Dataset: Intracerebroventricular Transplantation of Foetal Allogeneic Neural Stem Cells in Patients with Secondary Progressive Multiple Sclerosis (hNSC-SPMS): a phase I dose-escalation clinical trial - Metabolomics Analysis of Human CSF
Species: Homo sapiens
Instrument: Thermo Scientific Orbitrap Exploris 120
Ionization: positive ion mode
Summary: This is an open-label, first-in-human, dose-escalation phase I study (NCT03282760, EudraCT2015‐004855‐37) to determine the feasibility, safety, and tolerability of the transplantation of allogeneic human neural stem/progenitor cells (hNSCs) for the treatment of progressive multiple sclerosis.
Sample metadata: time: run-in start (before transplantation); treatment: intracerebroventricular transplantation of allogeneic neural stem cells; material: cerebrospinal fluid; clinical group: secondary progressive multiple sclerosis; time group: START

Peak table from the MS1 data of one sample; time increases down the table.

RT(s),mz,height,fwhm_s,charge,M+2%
117,382.225,1.2e5,1,-,-
117,736.506,9.8e4,1,-,-
117,303.058,6.3e4,6,-,-
117,399.283,6.1e4,1,-,-
117,215.128,5.6e4,2,-,-
117,351.178,3.8e4,5,-,-
118,327.217,2.2e5,1,-,-
118,207.159,2.1e5,1,-,-
118,228.196,1.5e5,1,-,-
118,692.480,9.0e4,1,-,-
118,697.435,8.5e4,1,-,-
118,267.120,8.2e4,1,-,-
118,237.110,6.4e4,2,-,-
118,704.212,4.7e4,11,-,-
118,610.185,4.5e4,10,-,-
118,251.162,2.7e5,1,-,-
118,562.860,1.4e5,1,-,-
118,584.873,1.3e5,1,-,-
118,653.409,8.5e4,2,-,-
118,223.130,7.3e4,2,-,-
118,283.152,6.2e4,3,-,-
118,111.081,5.0e4,2,-,-
118,73.047,2.0e5,2,-,-
118,91.058,1.9e5,1,-,-
118,540.847,1.9e5,1,2,-
118,516.356,1.1e5,1,-,-
118,538.369,9.9e4,1,-,-
118,131.089,9.6e4,1,-,-
118,543.325,9.6e4,1,-,-
118,521.343,6.5e4,1,-,-
118,529.856,5.2e4,1,-,-
118,171.101,5.0e4,2,-,-
119,115.073,4.9e5,2,-,-
119,233.078,3.6e5,1,-,-
119,496.821,2.6e5,1,-,-
119,518.834,2.0e5,1,2,-
119,179.064,1.6e5,1,-,-
119,494.343,1.2e5,1,2,-
119,488.308,1.1e5,1,-,-
119,466.294,9.9e4,1,-,-
119,521.311,9.3e4,1,2,-
119,520.340,7.7e4,2,-,-
119,383.204,6.6e4,14,-,-
119,249.110,6.5e4,2,-,-
119,309.204,6.4e4,6,-,-
119,153.127,5.8e4,2,-,-
119,155.993,4.8e4,3,-,-
119,183.078,2.7e5,1,-,-
119,477.285,2.1e5,1,2,-
119,474.808,2.1e5,1,2,-
119,217.081,1.4e5,1,-,-
119,499.299,1.3e5,1,-,-
119,139.075,1.3e5,1,-,-
119,472.330,1.2e5,1,2,-
119,129.128,9.2e4,1,-,-
119,290.269,8.5e4,1,-,-
119,365.193,6.5e4,12,-,-
119,455.303,6.4e4,1,-,-
119,213.185,6.1e4,3,-,-
119,224.989,4.3e4,2,-,-
119,363.178,4.2e4,5,-,-
119,230.248,2.5e5,1,-,-
119,452.794,2.3e5,2,2,-
119,376.202,2.0e5,1,-,-
119,154.123,1.9e5,1,-,-
119,103.956,1.5e5,11,-,-
119,555.176,1.3e5,16,-,-
119,455.272,1.2e5,2,2,-
119,702.214,1.2e5,9,-,-
119,450.317,7.0e4,1,-,-
119,433.259,1.7e5,1,-,-
119,430.781,1.4e5,1,2,-
119,411.246,1.0e5,1,2,-
119,99.081,9.5e4,2,-,-
119,635.907,6.9e4,1,-,-
119,467.800,6.0e4,1,-,-
119,428.304,5.9e4,1,-,-
119,596.223,5.9e4,7,-,-
119,420.290,5.3e4,8,-,-
119,305.136,4.9e4,4,-,-
119,145.979,4.5e4,13,-,-
120,161.096,3.1e5,1,-,-
120,408.768,1.3e5,1,-,-
120,591.881,1.1e5,1,2,-
120,222.146,9.8e4,1,-,-
120,613.895,8.6e4,1,-,-
120,295.151,7.2e4,2,-,-
120,389.251,6.6e4,1,-,-
120,389.233,6.4e4,1,-,-
120,323.147,6.1e4,8,-,-
120,307.152,5.9e4,6,-,-
120,594.359,5.8e4,1,-,-
120,179.107,5.5e4,1,-,-
120,200.165,5.2e4,1,-,-
120,151.123,4.0e5,1,-,-
120,369.264,1.6e5,2,-,-
120,569.868,1.3e5,1,2,-
120,229.216,1.3e5,1,-,-
120,272.258,9.8e4,1,-,-
120,230.106,8.3e4,1,-,-
120,631.193,6.2e4,14,-,-
120,544.346,5.2e4,1,-,-
120,152.017,5.2e4,1,-,-
120,495.254,4.6e4,1,-,-
120,266.173,4.7e5,1,-,-
120,547.855,1.4e5,1,2,-
120,251.125,8.3e4,2,-,-
120,523.364,8.3e4,1,-,-
120,250.619,6.7e4,2,-,-
120,572.346,5.9e4,1,-,-
120,87.081,5.1e4,2,-,-
120,197.154,4.9e4,9,-,-
120,241.180,3.8e4,4,-,-
120,361.080,4.4e5,1,-,-
120,422.311,2.1e5,2,1,-
120,525.842,1.4e5,1,2,-
120,585.271,1.2e5,6,1,-
120,528.320,9.8e4,1,-,-
120,137.107,8.3e4,2,-,-
120,501.351,7.9e4,1,-,-
120,759.638,4.3e4,13,-,-
121,503.829,1.3e5,1,2,-
121,506.306,1.2e5,1,-,-
121,221.115,5.5e4,4,-,-
121,391.333,4.6e4,4,-,-
121,309.167,4.0e4,5,-,-
121,628.195,4.9e5,11,1,34
121,554.176,3.2e5,16,-,-
121,288.290,2.8e5,2,-,-
121,171.149,1.9e5,16,-,-
121,297.167,1.5e5,1,-,-
121,481.815,1.5e5,1,2,-
121,267.193,1.2e5,2,-,-
121,703.215,1.0e5,7,-,-
121,556.173,8.5e4,16,-,-
121,484.293,8.1e4,1,-,-
121,462.280,6.5e4,1,-,-
121,590.267,6.2e4,6,-,-
121,491.050,6.1e4,2,-,-
121,261.110,4.4e4,1,-,-
121,145.076,3.9e5,1,-,-
121,304.285,2.2e5,1,-,-
121,804.265,1.3e5,7,-,-
121,642.915,6.6e4,1,-,-
121,245.211,6.5e4,4,-,-
121,434.807,4.7e4,5,-,-
121,311.146,4.4e4,2,-,-
121,338.342,4.3e4,16,-,-
121,109.524,4.2e4,11,-,-
121,410.856,3.8e4,3,-,-
121,161.081,3.2e5,1,-,-
121,186.131,3.0e5,10,-,-
121,459.802,1.3e5,1,2,-
121,598.889,9.3e4,1,-,-
121,620.902,7.5e4,1,-,-
121,437.789,7.2e4,1,-,-
121,601.367,6.7e4,1,-,-
121,815.693,5.2e4,11,-,-
121,241.143,3.7e4,5,-,-
122,230.248,4.2e5,1,-,-
122,130.533,1.9e5,14,-,-
122,213.142,1.8e5,10,-,-
122,199.130,1.5e5,1,-,-
122,355.132,1.3e5,1,-,-
122,595.223,1.2e5,6,-,-
122,407.066,8.0e4,4,-,-
122,801.158,7.0e4,8,-,-
122,579.354,6.9e4,1,-,-
122,453.189,6.8e4,2,-,-
122,385.333,4.6e4,6,-,-
122,116.524,4.4e4,9,-,-
122,430.840,3.9e4,2,-,-
122,798.163,3.0e5,9,-,-
122,130.522,1.5e5,13,-,-
122,263.125,1.3e5,2,-,-
122,90.008,1.2e5,6,-,-
122,554.863,8.8e4,1,2,-
122,557.341,8.5e4,1,-,-
122,576.876,7.4e4,1,2,-
122,321.167,7.3e4,4,-,-
122,153.127,5.4e4,2,-,-
122,279.039,4.6e5,1,-,-
122,227.201,2.2e5,1,-,-
122,805.265,1.0e5,7,-,-
122,237.146,6.1e4,4,-,-
122,758.570,4.7e4,12,-,-
122,351.214,4.6e4,7,-,-
123,415.052,4.2e5,2,1,18
123,799.160,2.7e5,8,-,-
123,357.049,2.5e5,2,1,17
123,338.267,8.9e4,1,-,-
123,258.206,8.4e4,1,-,-
123,532.849,7.0e4,1,-,-
123,535.327,6.6e4,1,-,-
123,215.164,6.0e4,1,-,-
123,427.221,5.4e4,16,-,-
123,359.028,5.0e4,5,-,-
123,179.143,3.9e4,2,-,-
123,343.296,1.4e5,1,-,-
123,265.141,8.6e4,2,-,-
123,271.190,7.6e4,1,-,-
123,243.159,5.9e4,2,-,-
123,447.293,4.6e4,1,-,-
123,209.154,5.3e5,1,-,-
123,797.162,4.5e5,8,-,-
123,760.586,2.4e5,12,-,-
123,389.112,1.4e5,12,-,-
123,311.183,1.4e5,2,-,-
123,236.162,1.1e5,1,-,-
123,214.180,9.7e4,1,-,-
123,488.823,7.0e4,1,-,-
123,503.108,6.1e4,12,-,-
123,251.162,5.9e4,2,-,-
123,433.170,5.8e4,1,-,-
123,647.162,5.4e4,2,-,-
123,341.262,4.8e4,6,-,-
123,522.137,4.5e4,12,-,-
123,183.138,4.5e4,12,-,-
123,511.338,4.0e4,1,-,-
123,786.657,9.0e4,12,-,-
123,411.189,8.3e4,1,-,-
123,786.602,8.3e4,12,-,-
123,627.910,7.5e4,1,-,-
123,349.199,4.6e4,6,-,-
123,408.066,4.1e4,4,-,-
124,228.269,5.2e5,2,1,-
124,375.212,4.7e5,2,1,-
124,302.305,3.7e5,1,-,-
124,213.600,2.3e5,2,-,-
124,318.300,1.2e5,1,-,-
124,605.897,8.6e4,1,-,-
124,287.222,8.3e4,1,-,-
124,125.096,7.3e4,1,-,-
124,426.194,6.9e4,1,-,-
124,155.993,5.0e4,2,-,-
124,501.158,4.8e4,1,-,-
124,466.810,4.1e4,1,-,-
124,407.566,4.0e4,7,-,-
124,387.274,3.9e5,2,1,-
124,277.128,2.6e5,1,-,-
124,443.199,2.1e5,2,1,-
124,511.187,1.4e5,1,-,-
124,185.117,1.1e5,1,-,-
124,234.114,1.0e5,1,-,-
124,385.167,9.3e4,1,-,-
124,277.216,9.1e4,2,-,-
124,277.141,5.7e4,4,-,-
124,451.230,6.3e5,1,1,-
124,206.513,5.3e5,1,2,-
124,519.139,5.2e5,22,-,-
124,299.062,4.6e5,2,-,-
124,521.118,3.9e5,7,1,26
124,361.036,3.3e5,1,1,11
124,811.669,2.4e5,13,-,-
124,258.279,2.3e5,1,-,-
124,429.248,2.3e5,2,-,-
124,340.053,2.1e5,1,-,-
124,407.042,1.6e5,1,-,-
124,227.026,1.5e5,1,-,-
124,341.051,1.5e5,1,-,-
124,256.300,1.4e5,1,-,-
124,523.252,1.4e5,2,-,-
124,322.078,1.3e5,2,-,-
124,521.136,1.3e5,18,-,-
124,235.130,1.3e5,2,-,-
124,370.992,1.1e5,1,-,-
124,281.051,1.0e5,2,-,-
124,300.061,7.8e4,2,-,-
124,703.575,7.6e4,13,1,-
124,199.180,7.5e4,16,-,-
124,412.018,6.9e4,1,-,-
124,316.285,6.8e4,3,-,-
124,787.669,5.6e4,10,-,-
124,496.340,5.5e4,2,-,-
124,301.059,5.3e4,2,-,-
124,335.220,5.1e4,3,-,-
124,230.106,4.2e4,1,-,-
124,741.196,6.3e5,9,1,44
124,397.333,1.2e5,6,2,-
124,384.325,1.2e5,6,2,-
124,218.021,7.6e4,1,-,-
124,806.262,7.6e4,7,-,-
124,438.979,6.4e4,2,-,-
124,195.138,5.5e4,4,-,-
124,146.081,4.5e4,6,-,-
125,543.100,4.6e5,6,1,27
125,199.169,1.2e5,1,-,-
125,407.848,9.8e4,6,-,-
125,561.128,9.8e4,15,-,-
125,429.089,7.0e4,15,-,-
125,293.172,6.2e4,2,-,-
125,561.871,4.8e4,1,-,-
125,291.157,4.7e4,1,-,-
125,241.216,4.6e4,3,-,-
125,790.623,4.2e4,10,-,-
125,381.330,4.1e4,5,-,-
125,813.685,2.7e5,14,-,-
125,161.081,2.0e5,2,-,-
125,398.341,1.9e5,6,2,-
125,245.109,8.0e4,1,-,-
125,397.325,7.7e4,10,-,-
125,205.017,7.6e4,9,-,-
125,149.023,6.4e4,5,-,-
125,636.148,6.0e4,17,-,-
125,214.253,5.5e4,1,-,-
125,355.278,4.6e4,9,-,-
125,95.061,4.3e4,2,-,-
125,113.071,4.4e5,1,-,-
125,83.060,3.2e5,2,-,-
125,800.160,1.3e5,9,-,-
125,812.673,1.3e5,13,-,-
125,393.330,8.1e4,6,2,-
125,385.183,6.1e4,1,-,-
125,744.852,3.9e4,2,3,-
126,85.076,4.8e5,2,-,-
126,633.151,4.5e5,18,1,-
126,124.087,2.6e5,1,-,-
126,520.139,2.0e5,22,-,-
126,140.082,1.7e5,3,-,-
126,407.346,1.7e5,7,-,-
126,80.050,1.5e5,7,-,-
126,195.065,1.5e5,1,-,-
126,540.890,1.5e5,9,-,-
126,110.071,1.2e5,2,-,-
126,101.071,1.0e5,4,-,-
126,99.055,8.5e4,2,-,-
126,115.050,5.1e4,5,-,-
126,155.143,4.8e4,5,-,-
126,76.039,4.8e4,2,-,-
126,261.110,4.8e5,1,-,-
126,136.022,2.7e5,1,-,-
126,99.014,1.4e5,2,-,-
126,270.316,5.8e4,1,-,-
126,279.157,4.0e4,10,-,-
126,328.321,3.8e4,1,-,-
126,413.266,3.4e5,6,1,-
126,435.235,1.9e5,1,-,-
126,536.166,1.6e5,4,1,-
126,406.338,1.2e5,7,2,-
126,787.182,6.2e4,8,-,-
126,374.326,6.1e4,1,-,-
126,343.286,6.0e4,7,-,-
126,249.146,5.0e4,6,-,-
126,228.196,5.8e5,1,1,-
126,250.178,5.4e5,2,1,-
126,155.107,5.1e4,4,-,-
126,433.298,4.9e4,11,-,-
126,692.835,4.5e4,10,-,-
126,838.839,4.2e4,7,-,-
127,167.107,1.0e5,1,-,-
127,434.306,6.9e4,11,-,-
127,799.670,6.3e4,11,-,-
127,273.242,4.0e4,2,-,-
127,391.284,5.3e5,6,1,-
127,191.164,9.5e4,1,-,-
127,556.860,8.5e4,6,-,-
127,255.159,7.6e4,1,-,-
127,770.851,6.9e4,3,-,-
127,624.848,4.8e4,11,-,-
127,139.112,4.8e4,3,-,-
127,200.996,4.0e4,1,-,-
127,270.978,7.1e5,1,-,-
127,498.901,6.6e5,2,1,-
127,463.131,5.6e5,2,1,-
127,80.948,5.5e5,1,-,-
127,140.068,4.8e5,1,-,-
127,218.920,4.5e5,1,-,-
127,566.889,3.7e5,2,-,-
127,352.898,3.0e5,3,-,-
127,788.617,2.9e5,11,1,-
127,372.882,2.8e5,1,-,-
127,420.885,2.5e5,4,-,-
127,810.600,2.4e5,1,1,-
127,440.869,2.3e5,2,-,-
127,782.568,2.0e5,1,1,-
127,488.873,1.9e5,4,-,-
127,377.023,1.9e5,1,-,-
127,785.653,1.9e5,11,-,-
127,361.036,1.7e5,1,-,-
127,634.876,1.6e5,1,-,-
127,835.667,1.6e5,2,1,-
127,82.945,1.5e5,1,-,-
127,181.988,1.4e5,1,-,-
127,833.651,1.4e5,2,1,-
127,284.910,1.3e5,1,-,-
127,472.902,1.2e5,8,-,-
127,702.864,1.2e5,5,-,-
127,608.877,1.1e5,8,-,-
127,406.953,1.1e5,1,-,-
127,208.032,1.1e5,1,-,-
127,474.940,1.1e5,2,-,-
127,256.962,9.9e4,1,-,-
127,508.857,9.8e4,2,-,-
127,803.170,9.2e4,2,-,-
127,807.636,9.1e4,1,1,-
127,422.882,8.9e4,5,-,-
127,183.986,8.9e4,2,-,-
127,354.895,8.4e4,3,-,-
127,384.963,8.3e4,1,-,-
127,804.172,8.0e4,1,1,-
